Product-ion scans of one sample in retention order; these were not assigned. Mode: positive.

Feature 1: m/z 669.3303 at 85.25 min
STRONG, > 50 % | 295.224,652.261
MEDIUM, 10–50 % | 339.987,552.738,650.911
WEAK, ≤ 10 % | 137.149,277.315,283.283,295.942,409.942,436.054,551.857,572.508,584.551,609.866,623.578,624.695,649.286

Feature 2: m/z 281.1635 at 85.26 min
STRONG, > 50 % | 149.023,150.026,151.027
MEDIUM, 10–50 % | 92.945,104.106,178.218,210.794,243.277,246.228

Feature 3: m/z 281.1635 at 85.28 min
STRONG, > 50 % | 207.127
MEDIUM, 10–50 % | 151.061,205.090,206.113,263.268
WEAK, ≤ 10 % | 149.089,150.059,168.161,181.162,182.190,185.065,193.027,196.978,221.244,224.191,240.189,246.198,253.036

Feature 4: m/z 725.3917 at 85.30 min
STRONG, > 50 % | 351.389,364.299,608.797,666.510,708.573
MEDIUM, 10–50 % | 340.077,361.320,362.430,365.328,627.637,689.472,706.685,707.878
WEAK, ≤ 10 % | 263.309,333.178,452.386,585.496,682.182

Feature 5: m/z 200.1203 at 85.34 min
STRONG, > 50 % | 154.152,183.156
MEDIUM, 10–50 % | 98.130,113.995,147.184,158.970,159.899
WEAK, ≤ 10 % | 66.937,86.072,103.015,137.055,142.179

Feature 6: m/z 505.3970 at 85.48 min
STRONG, > 50 % | 421.201,447.365,487.429,497.158
MEDIUM, 10–50 % | 265.212,269.150,281.156,287.328,309.293,361.357,363.363,369.303,385.830,404.155,419.372,420.070,449.088,462.566

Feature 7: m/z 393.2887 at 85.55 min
STRONG, > 50 % | 149.055,150.039,280.189,281.274,376.327
MEDIUM, 10–50 % | 71.100,113.114,151.053,155.056,167.040,169.021,261.313,262.131,279.337,335.245,347.258,366.990,375.317

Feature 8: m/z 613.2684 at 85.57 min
STRONG, > 50 % | 596.186
MEDIUM, 10–50 % | 239.267,357.089,594.963
WEAK, ≤ 10 % | 178.999,264.311,279.294,311.330,340.059,356.120,358.074,359.198,492.492,528.433,553.372,555.398,582.588,601.187

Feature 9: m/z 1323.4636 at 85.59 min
STRONG, > 50 % | 1323.467
MEDIUM, 10–50 % | 345.668,379.420,391.211,434.430,658.688,799.510,1242.217,1251.417,1263.447,1268.839,1287.543,1305.415,1306.364
WEAK, ≤ 10 % | 1079.729,1175.831,1178.571,1193.045

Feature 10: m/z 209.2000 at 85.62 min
STRONG, > 50 % | 149.050,167.054,191.140
MEDIUM, 10–50 % | 139.184
WEAK, ≤ 10 % | 153.152,168.001,181.190

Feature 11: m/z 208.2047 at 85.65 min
STRONG, > 50 % | 208.205
MEDIUM, 10–50 % | 208.169
WEAK, ≤ 10 % | 208.119

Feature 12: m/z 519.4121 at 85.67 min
STRONG, > 50 % | 501.594
MEDIUM, 10–50 % | 168.979,325.364,393.407,407.364,428.171,435.285,443.186,445.443,459.349,461.299,463.980,478.422,492.571,502.584,503.278,510.582,515.957

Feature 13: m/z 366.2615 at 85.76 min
STRONG, > 50 % | 197.060,321.293
MEDIUM, 10–50 % | 123.870,240.881

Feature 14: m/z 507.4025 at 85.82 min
STRONG, > 50 % | 126.158,130.089,140.847,191.107,233.043,298.852,422.839,439.865,457.133,460.491,468.326,486.932

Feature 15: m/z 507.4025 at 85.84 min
STRONG, > 50 % | 395.131,447.273,489.318,490.280
MEDIUM, 10–50 % | 242.995,259.015,271.118,313.252,315.259,322.150,371.230,380.020,396.439,410.249,449.320,450.430,462.414,466.712

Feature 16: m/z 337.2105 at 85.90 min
STRONG, > 50 % | 279.157,319.350
MEDIUM, 10–50 % | 109.076,157.044,163.170,182.227,201.026,211.243,254.846,259.295,260.913,263.249,278.263,281.239,293.986,295.041,301.283,320.284

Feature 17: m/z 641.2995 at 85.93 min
STRONG, > 50 % | 624.153
MEDIUM, 10–50 % | 339.975
WEAK, ≤ 10 % | 282.255,284.288,342.251,357.940,373.207,495.253,505.771,511.070,524.673,556.909,565.051,566.856,580.554,583.622,622.995,624.778

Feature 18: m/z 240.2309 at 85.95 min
STRONG, > 50 % | 181.117,182.070,194.134,223.173
MEDIUM, 10–50 % | 72.022,141.149,178.177,182.991,222.235
WEAK, ≤ 10 % | 58.922,124.930,158.037,163.124,170.120,185.029,207.171,221.196,232.958

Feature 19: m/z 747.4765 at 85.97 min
STRONG, > 50 % | 184.072
MEDIUM, 10–50 % | 185.076,469.323,606.546,747.487
WEAK, ≤ 10 % | 137.124,419.311,453.152,506.349,509.669,627.906,652.672,677.672,734.019,742.400

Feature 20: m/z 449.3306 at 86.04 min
STRONG, > 50 % | 141.101,142.127,290.164,291.217
MEDIUM, 10–50 % | 99.128,289.073,307.131,308.204,309.284,431.360
WEAK, ≤ 10 % | 150.106,151.060,179.122,294.336,373.364,390.397,393.068,432.448

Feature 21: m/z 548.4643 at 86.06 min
STRONG, > 50 % | 530.588,531.590
MEDIUM, 10–50 % | 296.151,348.788,361.884,417.276,421.485,447.498,475.455,486.023,488.343,489.309,490.473,503.386,506.582,540.080,541.036
WEAK, ≤ 10 % | 295.254

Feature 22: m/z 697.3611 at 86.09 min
STRONG, > 50 % | 323.356,680.378
MEDIUM, 10–50 % | 305.354,311.281,340.072,580.713,679.421
WEAK, ≤ 10 % | 341.372,469.285,547.195,573.634,581.946,599.675,612.071,637.484,639.422,640.365,655.379

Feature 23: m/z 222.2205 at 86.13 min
STRONG, > 50 % | 162.090,182.100,185.778,204.231
MEDIUM, 10–50 % | 100.116,136.146,139.052,143.022,160.192,181.126,194.131,207.129
WEAK, ≤ 10 % | 56.925,177.136,205.145

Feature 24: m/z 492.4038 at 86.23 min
STRONG, > 50 % | 447.416,474.497
MEDIUM, 10–50 % | 224.184,270.324,307.190,391.464,407.006,432.441,434.455,448.350,464.140,475.476,483.948
WEAK, ≤ 10 % | 225.080,242.277,357.238,374.172,380.280

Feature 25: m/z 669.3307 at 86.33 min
STRONG, > 50 % | 295.255,652.380
MEDIUM, 10–50 % | 339.978,436.069,552.769,651.679
WEAK, ≤ 10 % | 181.230,283.166,344.179,367.195,409.674,442.030,515.421,553.815,573.670,609.618,611.657,650.235

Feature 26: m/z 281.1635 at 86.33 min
STRONG, > 50 % | 149.022,150.026,151.027
MEDIUM, 10–50 % | 124.068,148.085,179.900,223.266,225.944

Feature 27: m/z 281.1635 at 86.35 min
STRONG, > 50 % | 207.086
MEDIUM, 10–50 % | 149.018,150.030,205.015,206.090
WEAK, ≤ 10 % | 151.069,181.229,189.174,199.145,207.808,221.190,222.022,223.185,235.050,236.166,245.163,263.239,264.283

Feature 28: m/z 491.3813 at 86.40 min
STRONG, > 50 % | 431.527,473.482
MEDIUM, 10–50 % | 148.084,207.124,270.215,291.211,301.280,303.210,357.321,366.425,375.196,433.345,435.255,436.499,474.519,483.535
WEAK, ≤ 10 % | 207.990,406.030

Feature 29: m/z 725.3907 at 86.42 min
STRONG, > 50 % | 608.814,666.685,708.321
MEDIUM, 10–50 % | 340.053,364.332,365.353,627.655,667.605,694.907,707.242
WEAK, ≤ 10 % | 386.269,580.627,582.101,601.606,606.102,629.813,641.494,665.775

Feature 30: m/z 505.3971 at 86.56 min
STRONG, > 50 % | 488.151,496.909
MEDIUM, 10–50 % | 120.993,346.314,364.272,370.162,420.142,421.109,445.497,446.190,471.412,478.296,487.480,491.675
WEAK, ≤ 10 % | 333.345,357.149,429.387,447.202

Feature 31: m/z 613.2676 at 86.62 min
STRONG, > 50 % | 596.398
MEDIUM, 10–50 % | 239.198,340.053,553.321,595.584,604.476
WEAK, ≤ 10 % | 293.133,356.368,357.175,372.057,372.896,494.074,496.526,527.822,529.166,555.389,577.053,586.520

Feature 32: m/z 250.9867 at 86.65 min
STRONG, > 50 % | 241.986,250.987
MEDIUM, 10–50 % | 223.976
WEAK, ≤ 10 % | 107.106,148.919,154.102,176.053

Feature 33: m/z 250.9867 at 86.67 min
STRONG, > 50 % | 233.288
MEDIUM, 10–50 % | 135.097,149.027,163.156,175.158,191.133,209.040
WEAK, ≤ 10 % | 108.110,120.085,125.017,145.092,155.143,159.162,165.166,176.024,210.059,215.233,219.254

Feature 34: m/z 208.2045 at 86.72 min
STRONG, > 50 % | 208.205
WEAK, ≤ 10 % | 100.111

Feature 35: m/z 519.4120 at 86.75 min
STRONG, > 50 % | 501.416,502.523
MEDIUM, 10–50 % | 123.107,265.256,282.912,322.190,325.403,377.152,407.139,433.718,448.524,459.540,461.520,462.330,475.575,487.264,492.454,510.917

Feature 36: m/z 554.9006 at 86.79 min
STRONG, > 50 % | 537.973
MEDIUM, 10–50 % | 469.757,470.443,536.746
WEAK, ≤ 10 % | 267.275,270.282,296.371,297.371,325.200,367.342,467.543,481.380,492.238,494.461,495.426,497.296,545.998,547.619

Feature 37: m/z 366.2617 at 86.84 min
STRONG, > 50 % | 197.059,366.260
MEDIUM, 10–50 % | 132.851,149.950,189.818,189.825,220.235

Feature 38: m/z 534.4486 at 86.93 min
STRONG, > 50 % | 474.870
MEDIUM, 10–50 % | 304.903,347.920,415.857,475.870,492.880
WEAK, ≤ 10 % | 288.907,300.906,317.911,320.918,322.912,372.844,390.857,431.851,432.863,433.863,473.868,493.882

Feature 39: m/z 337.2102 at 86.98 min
STRONG, > 50 % | 319.342,320.146
MEDIUM, 10–50 % | 121.113,122.888,126.116,150.134,177.205,223.223,226.236,252.133,263.950,278.055,280.881,291.303,293.300,295.901,335.376
WEAK, ≤ 10 % | 301.191

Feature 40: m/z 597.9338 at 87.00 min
STRONG, > 50 % | 537.872
MEDIUM, 10–50 % | 509.696,512.695,539.738,579.308,580.749,581.608
WEAK, ≤ 10 % | 211.255,299.278,319.207,341.213,410.095,468.378,482.475,521.498,522.372,543.369,582.782

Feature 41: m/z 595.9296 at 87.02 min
STRONG, > 50 % | 535.934
WEAK, ≤ 10 % | 357.423,359.163,452.461,457.466,460.020,485.431,495.255,507.337,511.248,514.699,522.403,536.970,538.206,555.355,577.332,578.505,579.553

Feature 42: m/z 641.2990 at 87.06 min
STRONG, > 50 % | 624.435
MEDIUM, 10–50 % | 340.044,623.756
WEAK, ≤ 10 % | 266.325,340.700,342.215,375.320,474.437,476.024,491.300,555.420,556.577,581.277,583.331,584.184,615.598,616.699,622.719

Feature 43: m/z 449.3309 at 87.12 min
STRONG, > 50 % | 141.153,290.190,291.211
MEDIUM, 10–50 % | 85.122,143.146,289.171,307.127,308.246,309.204
WEAK, ≤ 10 % | 100.138,149.160,292.127,371.292,389.046,391.313,392.245,431.362,432.394

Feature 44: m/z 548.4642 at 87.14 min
STRONG, > 50 % | 530.557,531.448
MEDIUM, 10–50 % | 258.864,265.278,290.247,313.225,326.281,348.104,409.101,461.277,463.275,464.207,477.392,488.372,489.157,490.204,491.230,521.702

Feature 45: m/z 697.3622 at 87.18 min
STRONG, > 50 % | 323.345,680.313
MEDIUM, 10–50 % | 305.367,311.352,339.985,580.764,678.825
WEAK, ≤ 10 % | 223.269,329.384,398.465,399.397,554.771,598.673,599.639,611.722,613.258,638.438,639.631

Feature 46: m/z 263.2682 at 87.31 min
STRONG, > 50 % | 132.138
WEAK, ≤ 10 % | 107.084,127.145,131.895,224.276

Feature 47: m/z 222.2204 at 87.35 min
STRONG, > 50 % | 162.182,180.999,182.123,204.039,205.179,206.205
MEDIUM, 10–50 % | 126.111,138.993,141.991,152.168,163.012,165.084,165.828,180.101,195.184
WEAK, ≤ 10 % | 117.092,187.160

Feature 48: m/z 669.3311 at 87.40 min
STRONG, > 50 % | 295.276,652.198
MEDIUM, 10–50 % | 340.135,552.640
WEAK, ≤ 10 % | 193.090,277.328,311.347,367.434,423.105,425.268,436.131,448.688,538.826,584.454,609.437,611.449,650.708,661.175

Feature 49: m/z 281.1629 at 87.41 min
STRONG, > 50 % | 150.026,151.028
MEDIUM, 10–50 % | 149.023,170.189,250.315

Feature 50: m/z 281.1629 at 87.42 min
STRONG, > 50 % | 207.101
MEDIUM, 10–50 % | 149.175,150.053,151.089,205.143,206.087,263.262
WEAK, ≤ 10 % | 169.195,221.166,223.129,235.817,239.125,240.079,245.161,246.285,248.116,264.252,265.238

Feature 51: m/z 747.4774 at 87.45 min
STRONG, > 50 % | 469.327
MEDIUM, 10–50 % | 301.183
WEAK, ≤ 10 % | 184.125,185.072,357.287,409.334,463.935,490.821,606.647,645.119,662.253,687.891,688.607,689.434,705.478,730.382,731.133

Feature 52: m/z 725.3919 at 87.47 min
STRONG, > 50 % | 351.402,608.798,666.644,707.574,708.525
MEDIUM, 10–50 % | 339.935,364.342,365.249,509.849,627.548,664.515,665.513,667.636
WEAK, ≤ 10 % | 362.297,589.408,638.657,639.638,690.525

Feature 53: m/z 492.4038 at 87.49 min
STRONG, > 50 % | 447.356
MEDIUM, 10–50 % | 271.194,299.267,307.300,329.375,380.220,407.075,432.660,434.203,462.304,469.751,475.814,476.748,481.404,483.790
WEAK, ≤ 10 % | 352.307,416.217,450.472

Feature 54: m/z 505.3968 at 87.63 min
STRONG, > 50 % | 487.456,488.347,496.837
MEDIUM, 10–50 % | 181.036,207.187,209.097,281.171,393.351,417.366,420.345,421.032,446.319,447.291,461.190,463.290,469.253,489.030,497.658

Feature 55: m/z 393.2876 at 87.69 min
STRONG, > 50 % | 280.184,281.185,376.321
MEDIUM, 10–50 % | 149.103,150.059,151.098,168.159,169.156,333.157,335.234,375.296
WEAK, ≤ 10 % | 123.140,167.026,227.028,239.235,284.337,347.164,356.884

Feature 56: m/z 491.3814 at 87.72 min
STRONG, > 50 % | 407.118,483.191
MEDIUM, 10–50 % | 167.955,179.196,266.988,302.303,335.359,366.365,386.986,406.050,431.366,432.469,433.263,435.256,447.427,449.792,455.373,474.532

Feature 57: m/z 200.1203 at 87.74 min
STRONG, > 50 % | 154.155,182.114,183.123
MEDIUM, 10–50 % | 54.934,84.916,103.097,115.012,120.960,140.148,142.182,159.012,160.002,167.112
WEAK, ≤ 10 % | 84.097,139.032,155.154,178.206

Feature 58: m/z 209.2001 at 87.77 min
STRONG, > 50 % | 148.999,167.043,191.059
WEAK, ≤ 10 % | 100.116,139.134,167.974

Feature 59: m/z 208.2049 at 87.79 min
STRONG, > 50 % | 208.205
MEDIUM, 10–50 % | 208.169
WEAK, ≤ 10 % | 207.194,208.099

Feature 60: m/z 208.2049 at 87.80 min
STRONG, > 50 % | 149.152,191.159,208.208
MEDIUM, 10–50 % | 69.068,136.832,139.121,152.173,189.947
WEAK, ≤ 10 % | 135.143,144.946,148.040,151.090,192.124

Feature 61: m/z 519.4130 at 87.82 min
STRONG, > 50 % | 461.414,502.477
MEDIUM, 10–50 % | 262.837,310.277,333.288,357.221,383.285,403.440,407.299,420.240,434.155,435.497,437.021,474.331,484.553,501.550,503.566,511.017

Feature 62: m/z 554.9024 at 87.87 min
STRONG, > 50 % | 537.766
MEDIUM, 10–50 % | 470.297,497.345,536.652,538.374
WEAK, ≤ 10 % | 298.365,312.248,315.173,330.274,339.342,371.416,379.110,393.205,469.369,494.472,495.267,496.203,524.439

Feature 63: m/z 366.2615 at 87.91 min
STRONG, > 50 % | 197.059,321.296,366.267
MEDIUM, 10–50 % | 125.907,165.963,214.116,240.949,299.008,302.072,312.106

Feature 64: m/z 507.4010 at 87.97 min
STRONG, > 50 % | 110.914,132.015,137.045,191.106,222.875,435.059

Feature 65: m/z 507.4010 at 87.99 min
STRONG, > 50 % | 489.419
MEDIUM, 10–50 % | 215.221,225.089,252.976,271.138,371.303,395.303,422.063,446.362,449.236,490.292,496.184
WEAK, ≤ 10 % | 238.256,283.159,293.191,343.230,447.413,464.172

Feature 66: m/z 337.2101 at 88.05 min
STRONG, > 50 % | 206.933,277.221,319.157
MEDIUM, 10–50 % | 124.050,125.151,163.997,195.087,212.122,223.233,235.260,249.270,251.996,255.222,261.024,263.329,279.017,301.232,321.286

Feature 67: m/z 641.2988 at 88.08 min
STRONG, > 50 % | 624.387
MEDIUM, 10–50 % | 267.253,340.015,623.442
WEAK, ≤ 10 % | 265.321,283.210,471.263,505.701,524.701,556.660,557.372,565.593,567.336,569.369,580.632,582.371,605.297,622.323

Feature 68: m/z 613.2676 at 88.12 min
STRONG, > 50 % | 596.290
MEDIUM, 10–50 % | 239.199,340.060,357.008,595.301
WEAK, ≤ 10 % | 238.242,313.232,314.343,340.699,356.267,358.091,470.304,496.757,528.606,550.772,553.694,555.225,567.662

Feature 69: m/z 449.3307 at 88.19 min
STRONG, > 50 % | 141.151,290.206,291.211
MEDIUM, 10–50 % | 85.106,99.126,100.127,289.105,307.073,308.246,309.372,431.496
WEAK, ≤ 10 % | 149.010,150.020,295.279,350.342,376.908,393.225,432.976

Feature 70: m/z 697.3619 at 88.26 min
STRONG, > 50 % | 323.346,680.438
MEDIUM, 10–50 % | 305.370,340.030,580.725,679.667
WEAK, ≤ 10 % | 312.348,361.684,413.371,469.444,476.826,573.469,593.026,597.680,638.541,663.450,668.201,678.932

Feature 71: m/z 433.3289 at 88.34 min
STRONG, > 50 % | 141.166,275.120,289.124
MEDIUM, 10–50 % | 85.088,99.105,148.980,293.135,307.201
WEAK, ≤ 10 % | 153.997,155.147,302.147,320.976,322.963,349.160,375.349,406.263,415.358,416.370

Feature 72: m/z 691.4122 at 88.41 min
STRONG, > 50 % | 413.257
MEDIUM, 10–50 % | 301.108
WEAK, ≤ 10 % | 299.172,414.130,487.651,490.412,550.596,575.351,601.484,606.182,631.546,633.484,648.903,656.252,664.616,673.769,674.903

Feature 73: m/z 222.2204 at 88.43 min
STRONG, > 50 % | 161.980,204.134
MEDIUM, 10–50 % | 100.115,163.102,163.941,165.175,177.049,181.019,182.196,190.173,205.227
WEAK, ≤ 10 % | 202.954,206.866

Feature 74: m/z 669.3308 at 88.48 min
STRONG, > 50 % | 295.263,651.810,652.439
MEDIUM, 10–50 % | 339.995,552.774
WEAK, ≤ 10 % | 221.266,277.344,318.377,354.663,367.326,380.267,387.454,436.064,565.425,583.996,611.639,634.288,635.700

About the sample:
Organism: Homo sapiens
Mass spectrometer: LTQ Orbitrap Velos
Preparation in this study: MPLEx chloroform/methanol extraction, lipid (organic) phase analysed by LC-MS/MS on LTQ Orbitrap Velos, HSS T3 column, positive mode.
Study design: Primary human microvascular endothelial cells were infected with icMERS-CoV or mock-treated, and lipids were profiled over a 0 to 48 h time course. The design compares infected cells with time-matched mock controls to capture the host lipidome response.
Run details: extract: MPLEx chloroform phase (lipids); time: 12 h; method: lipidomics, positive mode, HSS T3 column, LTQ Orbitrap Velos; treatment: mock infection; material: primary human microvascular endothelial cells
Dataset: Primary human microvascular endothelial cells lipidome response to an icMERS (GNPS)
